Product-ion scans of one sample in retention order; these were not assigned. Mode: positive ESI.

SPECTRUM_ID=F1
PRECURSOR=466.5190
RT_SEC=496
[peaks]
m/z = 121.1069, intensity = 100
m/z = 126.0191, intensity = 51
m/z = 154.0626, intensity = 74
m/z = 239.0905, intensity = 60
m/z = 267.1426, intensity = 63
m/z = 271.3116, intensity = 74
m/z = 282.8213, intensity = 100
m/z = 282.8747, intensity = 57
m/z = 415.8422, intensity = 51
m/z = 421.3973, intensity = 80

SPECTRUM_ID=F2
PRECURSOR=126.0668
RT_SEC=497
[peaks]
m/z = 83.0580, intensity = 18
m/z = 85.0732, intensity = 7
m/z = 96.0537, intensity = 10
m/z = 122.0316, intensity = 9
m/z = 123.0558, intensity = 8
m/z = 124.0894, intensity = 13
m/z = 126.0661, intensity = 100

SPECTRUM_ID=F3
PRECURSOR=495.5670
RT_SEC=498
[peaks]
m/z = 223.0710, intensity = 5
m/z = 226.1891, intensity = 6
m/z = 232.0649, intensity = 4
m/z = 302.8158, intensity = 5
m/z = 363.0474, intensity = 3
m/z = 421.8312, intensity = 4
m/z = 449.6639, intensity = 5
m/z = 457.3322, intensity = 4
m/z = 492.5424, intensity = 4
m/z = 493.1976, intensity = 8
m/z = 493.3761, intensity = 5
m/z = 493.5544, intensity = 5
m/z = 495.5706, intensity = 100

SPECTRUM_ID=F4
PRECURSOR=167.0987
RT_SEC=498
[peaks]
m/z = 84.0426, intensity = 16
m/z = 85.0418, intensity = 13
m/z = 107.0475, intensity = 5
m/z = 124.0856, intensity = 100
m/z = 125.0723, intensity = 11
m/z = 142.9683, intensity = 6
m/z = 149.0748, intensity = 9
m/z = 151.0079, intensity = 8
m/z = 167.0981, intensity = 17

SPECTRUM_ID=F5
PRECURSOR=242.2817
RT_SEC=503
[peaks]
m/z = 85.1009, intensity = 21
m/z = 173.0824, intensity = 8
m/z = 196.1308, intensity = 5
m/z = 224.0122, intensity = 6
m/z = 242.2841, intensity = 100

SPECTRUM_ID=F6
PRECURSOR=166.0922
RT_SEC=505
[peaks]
m/z = 84.0506, intensity = 7
m/z = 85.0372, intensity = 4
m/z = 107.0835, intensity = 5
m/z = 124.0855, intensity = 78
m/z = 125.0873, intensity = 7
m/z = 138.1008, intensity = 6
m/z = 148.0825, intensity = 4
m/z = 166.0961, intensity = 100

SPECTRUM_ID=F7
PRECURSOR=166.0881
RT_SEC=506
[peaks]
m/z = 84.0452, intensity = 15
m/z = 123.0941, intensity = 9
m/z = 124.0871, intensity = 100
m/z = 125.0722, intensity = 25
m/z = 126.0636, intensity = 11
m/z = 149.0777, intensity = 10
m/z = 150.0411, intensity = 9

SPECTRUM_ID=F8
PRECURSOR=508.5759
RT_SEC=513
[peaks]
m/z = 98.9837, intensity = 51
m/z = 148.0331, intensity = 39
m/z = 175.1324, intensity = 38
m/z = 256.2624, intensity = 74
m/z = 257.2669, intensity = 100
m/z = 275.1457, intensity = 36
m/z = 284.2882, intensity = 34
m/z = 340.9567, intensity = 48
m/z = 350.8065, intensity = 39
m/z = 407.7609, intensity = 57
m/z = 506.0691, intensity = 31
m/z = 506.3367, intensity = 34
m/z = 506.5605, intensity = 74

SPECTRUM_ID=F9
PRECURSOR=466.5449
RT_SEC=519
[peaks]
m/z = 80.9492, intensity = 60
m/z = 149.1350, intensity = 63
m/z = 161.9950, intensity = 47
m/z = 188.1527, intensity = 49
m/z = 199.1797, intensity = 67
m/z = 201.0936, intensity = 49
m/z = 211.0631, intensity = 47
m/z = 225.0674, intensity = 42
m/z = 233.1849, intensity = 53
m/z = 242.2872, intensity = 56
m/z = 277.7726, intensity = 100
m/z = 283.0623, intensity = 81
m/z = 284.8181, intensity = 63
m/z = 462.4193, intensity = 51

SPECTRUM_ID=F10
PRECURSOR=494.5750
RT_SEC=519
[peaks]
m/z = 85.1016, intensity = 48
m/z = 98.9834, intensity = 89
m/z = 135.0833, intensity = 50
m/z = 242.2876, intensity = 78
m/z = 278.2245, intensity = 35
m/z = 282.8178, intensity = 33
m/z = 284.8096, intensity = 41
m/z = 285.8148, intensity = 35
m/z = 338.2569, intensity = 30
m/z = 406.9157, intensity = 37
m/z = 484.4596, intensity = 30
m/z = 487.7226, intensity = 41
m/z = 490.7393, intensity = 37
m/z = 492.5440, intensity = 100

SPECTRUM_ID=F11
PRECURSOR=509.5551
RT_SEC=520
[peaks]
m/z = 111.1215, intensity = 19
m/z = 144.1337, intensity = 15
m/z = 166.9236, intensity = 12
m/z = 167.0672, intensity = 11
m/z = 226.2175, intensity = 15
m/z = 234.1145, intensity = 13
m/z = 254.2440, intensity = 17
m/z = 256.2601, intensity = 36
m/z = 257.2646, intensity = 14
m/z = 283.1820, intensity = 14
m/z = 374.6713, intensity = 13
m/z = 506.3114, intensity = 12
m/z = 507.5796, intensity = 13
m/z = 509.5484, intensity = 100

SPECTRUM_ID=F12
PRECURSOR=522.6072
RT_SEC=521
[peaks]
m/z = 178.1132, intensity = 50
m/z = 188.9074, intensity = 58
m/z = 190.9003, intensity = 79
m/z = 202.1017, intensity = 50
m/z = 208.9109, intensity = 48
m/z = 243.1979, intensity = 42
m/z = 267.0051, intensity = 42
m/z = 267.1993, intensity = 44
m/z = 369.2502, intensity = 83
m/z = 378.1270, intensity = 52
m/z = 519.0471, intensity = 46
m/z = 520.4305, intensity = 40
m/z = 520.5098, intensity = 52
m/z = 520.5756, intensity = 100

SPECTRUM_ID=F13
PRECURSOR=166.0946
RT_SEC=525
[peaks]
m/z = 124.0866, intensity = 66
m/z = 125.0713, intensity = 3
m/z = 125.0879, intensity = 8
m/z = 149.0668, intensity = 7
m/z = 166.0981, intensity = 100

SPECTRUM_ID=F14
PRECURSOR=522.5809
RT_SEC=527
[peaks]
m/z = 125.1286, intensity = 34
m/z = 154.0228, intensity = 41
m/z = 190.9070, intensity = 48
m/z = 208.9095, intensity = 41
m/z = 258.1134, intensity = 24
m/z = 263.8294, intensity = 24
m/z = 270.3181, intensity = 24
m/z = 290.8265, intensity = 24
m/z = 298.1266, intensity = 33
m/z = 300.0716, intensity = 37
m/z = 467.4721, intensity = 33
m/z = 495.8317, intensity = 34
m/z = 519.5738, intensity = 33
m/z = 520.5775, intensity = 100

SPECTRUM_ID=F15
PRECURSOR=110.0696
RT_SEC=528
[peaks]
m/z = 93.0479, intensity = 5
m/z = 97.9984, intensity = 9
m/z = 110.0693, intensity = 100

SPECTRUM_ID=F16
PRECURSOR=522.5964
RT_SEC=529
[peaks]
m/z = 80.9447, intensity = 4
m/z = 166.8372, intensity = 3
m/z = 181.9476, intensity = 6
m/z = 185.1538, intensity = 4
m/z = 190.9016, intensity = 12
m/z = 239.1532, intensity = 3
m/z = 273.2212, intensity = 3
m/z = 280.2687, intensity = 6
m/z = 310.8353, intensity = 3
m/z = 351.9225, intensity = 3
m/z = 357.1359, intensity = 4
m/z = 519.3747, intensity = 5
m/z = 520.5851, intensity = 13
m/z = 522.6023, intensity = 100

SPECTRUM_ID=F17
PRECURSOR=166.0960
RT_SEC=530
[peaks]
m/z = 83.0593, intensity = 2
m/z = 84.0421, intensity = 3
m/z = 108.0495, intensity = 3
m/z = 108.0877, intensity = 2
m/z = 109.0624, intensity = 3
m/z = 124.0855, intensity = 50
m/z = 125.0657, intensity = 5
m/z = 125.0838, intensity = 4
m/z = 148.0828, intensity = 3
m/z = 166.0973, intensity = 100

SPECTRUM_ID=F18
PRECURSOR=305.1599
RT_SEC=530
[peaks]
m/z = 152.0295, intensity = 35
m/z = 168.0393, intensity = 46
m/z = 181.0982, intensity = 40
m/z = 212.2401, intensity = 46
m/z = 219.1181, intensity = 65
m/z = 244.1660, intensity = 46
m/z = 262.8258, intensity = 60
m/z = 303.1386, intensity = 100

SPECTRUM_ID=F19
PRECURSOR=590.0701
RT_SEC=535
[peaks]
m/z = 100.0797, intensity = 8
m/z = 115.0810, intensity = 14
m/z = 170.0922, intensity = 9
m/z = 215.1506, intensity = 10
m/z = 233.1766, intensity = 8
m/z = 273.1866, intensity = 9
m/z = 302.2048, intensity = 13
m/z = 310.3108, intensity = 26
m/z = 313.1918, intensity = 11
m/z = 317.1917, intensity = 10
m/z = 319.1205, intensity = 11
m/z = 345.7336, intensity = 9
m/z = 446.8075, intensity = 11
m/z = 590.0706, intensity = 100

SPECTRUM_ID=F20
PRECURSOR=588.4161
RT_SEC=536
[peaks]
m/z = 165.0956, intensity = 67
m/z = 172.9225, intensity = 60
m/z = 175.1312, intensity = 70
m/z = 184.8963, intensity = 80
m/z = 218.8812, intensity = 100
m/z = 233.1489, intensity = 62
m/z = 244.1700, intensity = 60
m/z = 291.0591, intensity = 62
m/z = 302.1978, intensity = 67
m/z = 310.3101, intensity = 77
m/z = 342.2280, intensity = 77
m/z = 363.7246, intensity = 60
m/z = 380.7534, intensity = 88
m/z = 586.2509, intensity = 95

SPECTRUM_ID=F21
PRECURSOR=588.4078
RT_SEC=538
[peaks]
m/z = 81.0286, intensity = 100
m/z = 90.9784, intensity = 38
m/z = 117.0913, intensity = 50
m/z = 157.1045, intensity = 73
m/z = 186.1251, intensity = 46
m/z = 244.1676, intensity = 41
m/z = 409.3073, intensity = 82
m/z = 415.1122, intensity = 49
m/z = 419.2144, intensity = 45
m/z = 531.3931, intensity = 38
m/z = 532.9346, intensity = 50
m/z = 585.4739, intensity = 45
m/z = 586.0758, intensity = 69
m/z = 588.4140, intensity = 42

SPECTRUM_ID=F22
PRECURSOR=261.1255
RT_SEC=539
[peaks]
m/z = 85.0268, intensity = 89
m/z = 110.0653, intensity = 100
m/z = 175.0661, intensity = 66
m/z = 218.1641, intensity = 86
m/z = 233.0045, intensity = 54

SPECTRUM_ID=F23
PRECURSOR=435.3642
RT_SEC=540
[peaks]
m/z = 98.9823, intensity = 100
m/z = 116.9968, intensity = 10
m/z = 132.9598, intensity = 3
m/z = 239.2357, intensity = 3
m/z = 267.0842, intensity = 4
m/z = 267.1658, intensity = 6
m/z = 361.1502, intensity = 3
m/z = 367.1339, intensity = 4
m/z = 432.3242, intensity = 4
m/z = 433.3556, intensity = 4

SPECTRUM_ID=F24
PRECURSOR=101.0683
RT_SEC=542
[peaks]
m/z = 100.0750, intensity = 10
m/z = 101.0491, intensity = 10
m/z = 101.0706, intensity = 100
m/z = 101.1073, intensity = 5

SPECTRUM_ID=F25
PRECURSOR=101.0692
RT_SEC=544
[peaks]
m/z = 100.0785, intensity = 15
m/z = 101.0701, intensity = 100

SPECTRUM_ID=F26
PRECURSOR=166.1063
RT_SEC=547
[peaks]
m/z = 83.0593, intensity = 6
m/z = 123.0036, intensity = 4
m/z = 124.0867, intensity = 100
m/z = 125.0828, intensity = 10
m/z = 139.0849, intensity = 6
m/z = 148.0835, intensity = 6

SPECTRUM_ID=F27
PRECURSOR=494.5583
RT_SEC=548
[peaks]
m/z = 90.9758, intensity = 42
m/z = 98.9823, intensity = 54
m/z = 101.0582, intensity = 28
m/z = 107.9652, intensity = 29
m/z = 169.9993, intensity = 28
m/z = 173.0161, intensity = 29
m/z = 179.8756, intensity = 38
m/z = 233.0677, intensity = 28
m/z = 270.3159, intensity = 33
m/z = 282.8325, intensity = 45
m/z = 435.3594, intensity = 40
m/z = 464.7804, intensity = 38
m/z = 475.8352, intensity = 38
m/z = 492.5492, intensity = 100

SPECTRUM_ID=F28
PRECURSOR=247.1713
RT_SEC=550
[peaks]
m/z = 124.0869, intensity = 100
m/z = 125.0916, intensity = 6
m/z = 163.1228, intensity = 5
m/z = 166.1137, intensity = 6
m/z = 167.0819, intensity = 6
m/z = 206.1417, intensity = 6
m/z = 231.0909, intensity = 7
m/z = 247.1721, intensity = 27

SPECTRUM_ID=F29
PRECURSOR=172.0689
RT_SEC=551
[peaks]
m/z = 111.0753, intensity = 5
m/z = 130.0593, intensity = 100
m/z = 172.0686, intensity = 15

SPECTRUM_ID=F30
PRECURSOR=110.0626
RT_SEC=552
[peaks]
m/z = 109.0759, intensity = 100
m/z = 110.0686, intensity = 88

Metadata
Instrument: maXis
Study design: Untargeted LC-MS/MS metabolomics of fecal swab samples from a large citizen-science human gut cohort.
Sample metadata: run type: blank
Data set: AmericanGut3K dataset
Tags: Fecal
Accession: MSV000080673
